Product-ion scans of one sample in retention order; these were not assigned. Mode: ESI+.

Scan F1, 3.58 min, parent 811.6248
strong (>30%): 811.6290
weak (<5%): 553.4785 599.4616

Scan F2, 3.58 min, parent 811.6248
strong (>30%): 811.6302
weak (<5%): 312.2362 352.2187 486.4209 488.5666 585.4948 698.5409 699.5336 702.5680

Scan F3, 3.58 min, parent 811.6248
strong (>30%): 811.6303
medium (5-30%): 698.5410
weak (<5%): 124.0311 539.4918 553.4641 580.4678 581.4523 599.4683 652.5414 653.5279 680.5229 681.5239 699.5496 700.5558

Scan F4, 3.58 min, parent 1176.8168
strong (>30%): 1176.8262
weak (<5%): 245.1271 401.2534 1012.7456

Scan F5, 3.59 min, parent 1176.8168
strong (>30%): 1176.8278
weak (<5%): 318.2145 481.2870 493.3088 552.3418 656.5435 816.6841 916.6733 1029.7383 1029.7726 1171.9127

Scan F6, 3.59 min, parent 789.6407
strong (>30%): 72.0808 231.1671 559.4846 560.4820 676.5662 789.6477
medium (5-30%): 199.1404 330.2354 460.4073 561.5034 577.5032 677.5720 678.5648 761.6592

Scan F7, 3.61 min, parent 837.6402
strong (>30%): 837.6471
weak (<5%): 625.4929 724.5483

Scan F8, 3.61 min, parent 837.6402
strong (>30%): 837.6448
weak (<5%): 81.0347 265.1564 678.5333 706.5585 724.5526 724.5856

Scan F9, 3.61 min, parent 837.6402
strong (>30%): 837.6446
medium (5-30%): 724.5495
weak (<5%): 117.0890 223.1027 378.2310 625.4883 626.5025 678.5405 678.5791 679.5603 680.5085 725.5622 727.5662 791.6321

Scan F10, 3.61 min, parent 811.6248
strong (>30%): 811.6313
weak (<5%): 429.0776 494.5611 563.1898 585.4882 698.5403 804.5751

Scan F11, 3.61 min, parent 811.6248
strong (>30%): 811.6284
weak (<5%): 231.1758 265.1445 330.2486 330.7415 370.4164 477.2770 500.4142 556.4189 585.4974 652.5582 654.5383 698.5438 702.5773

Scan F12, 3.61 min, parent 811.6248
strong (>30%): 811.6273
medium (5-30%): 72.0808 698.5429 699.5425
weak (<5%): 55.0513 132.1105 171.1421 177.1007 231.1703 354.2202 482.3872 652.5406 659.0930 700.5695

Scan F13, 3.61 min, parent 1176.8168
strong (>30%): 1176.8275
weak (<5%): 207.9432 334.1624 542.6606 985.7159 1029.7738 1133.8986 1158.8213 1170.0668 1170.6857 1171.7592 1174.4028

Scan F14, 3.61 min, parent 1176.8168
strong (>30%): 1176.8253
weak (<5%): 223.1029 252.1716 292.2082 600.7822 703.2912 992.2626 1071.8502 1165.5415 1169.8068 1169.9133 1171.0612 1172.7230 1174.5067

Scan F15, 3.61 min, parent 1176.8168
strong (>30%): 1176.8226
weak (<5%): 141.0685 310.2740 358.0370 557.2808 593.3546 599.3663 657.3826 670.5507 686.1202 783.6296 785.6212 934.7424 1043.8809

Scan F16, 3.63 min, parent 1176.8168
strong (>30%): 1176.8226
weak (<5%): 353.1922 699.6906 829.4703 899.6385 1163.2638 1170.0900 1170.3973 1170.6221 1171.9001 1172.6223

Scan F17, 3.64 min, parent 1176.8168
strong (>30%): 1176.8190
weak (<5%): 242.2827 413.2405 516.3154 546.3126 679.3800 969.0031 1132.7562 1174.0557

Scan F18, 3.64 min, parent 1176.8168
strong (>30%): 1176.8188
weak (<5%): 445.2722 448.1891 486.3139 601.5542 639.4194 764.4454 868.6332 916.6439 984.7601 1004.5965 1030.7677 1092.8195 1173.5815

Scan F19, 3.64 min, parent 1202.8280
strong (>30%): 1202.8358
weak (<5%): 523.5324 898.6319 1010.7476 1136.8698 1159.7043 1186.8502 1195.7821 1197.0332

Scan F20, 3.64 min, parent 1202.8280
strong (>30%): 1202.8324
weak (<5%): 147.0896 220.0396 564.9888 750.4247 1025.7489 1071.3618 1140.7887 1195.1556 1197.4934

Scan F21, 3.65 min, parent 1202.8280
strong (>30%): 1202.8307
medium (5-30%): 919.4939 919.5685 1056.7902
weak (<5%): 247.1015 281.7935 369.1133 415.1331 503.3272 891.8106 906.7097 1109.4854 1147.5791 1197.2844

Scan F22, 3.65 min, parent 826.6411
strong (>30%): 826.6467
weak (<5%): 370.2619 614.4810 699.5353 761.5070 801.6761 821.7308 822.6529

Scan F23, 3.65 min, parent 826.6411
strong (>30%): 826.6436
weak (<5%): 57.0323 187.0454 420.1294 431.2581 453.3635 600.4877 601.4689 614.4932 712.5546 712.6465 713.5615 761.6643 772.5893

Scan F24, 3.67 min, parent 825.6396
strong (>30%): 825.6445
weak (<5%): 476.2335 550.6644 568.4713 613.5020 712.5490 712.5722 761.5306 781.6125

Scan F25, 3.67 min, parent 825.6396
strong (>30%): 825.6439
medium (5-30%): 712.5576
weak (<5%): 109.1046 140.0677 263.1383 514.4122 567.4816 613.4899 614.4945 666.5529 667.5490 711.5677 713.5560 714.5518

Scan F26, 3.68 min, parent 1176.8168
strong (>30%): 1176.8221
weak (<5%): 177.0947 378.8776 405.1978 516.7979 854.6445 916.6440 1029.7439

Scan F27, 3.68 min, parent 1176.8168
strong (>30%): 1176.8203
weak (<5%): 99.9931 192.1255 451.2166 770.6423 829.6103 976.5090 1029.7289 1029.8137 1140.9636 1141.7900 1169.4629 1169.8538 1170.9780

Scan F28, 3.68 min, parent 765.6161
strong (>30%): 765.6201
weak (<5%): 549.4235 761.3206 761.5697

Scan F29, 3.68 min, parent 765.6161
strong (>30%): 765.6201
weak (<5%): 197.1118 281.1850 339.3206 603.5726 762.8956

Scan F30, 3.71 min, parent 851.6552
strong (>30%): 851.6586
weak (<5%): 323.1799 489.3250 526.3751 540.4392 578.5406 692.5757 738.5475 747.9837

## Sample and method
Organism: Antarctic bacteria
Instrument: Agilent QTOF
Study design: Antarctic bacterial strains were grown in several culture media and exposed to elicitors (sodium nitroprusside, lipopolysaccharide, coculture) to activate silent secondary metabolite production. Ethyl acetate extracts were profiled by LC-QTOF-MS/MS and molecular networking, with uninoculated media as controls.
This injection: medium: SCA; treatment: sodium nitroprusside (SNP)
Study: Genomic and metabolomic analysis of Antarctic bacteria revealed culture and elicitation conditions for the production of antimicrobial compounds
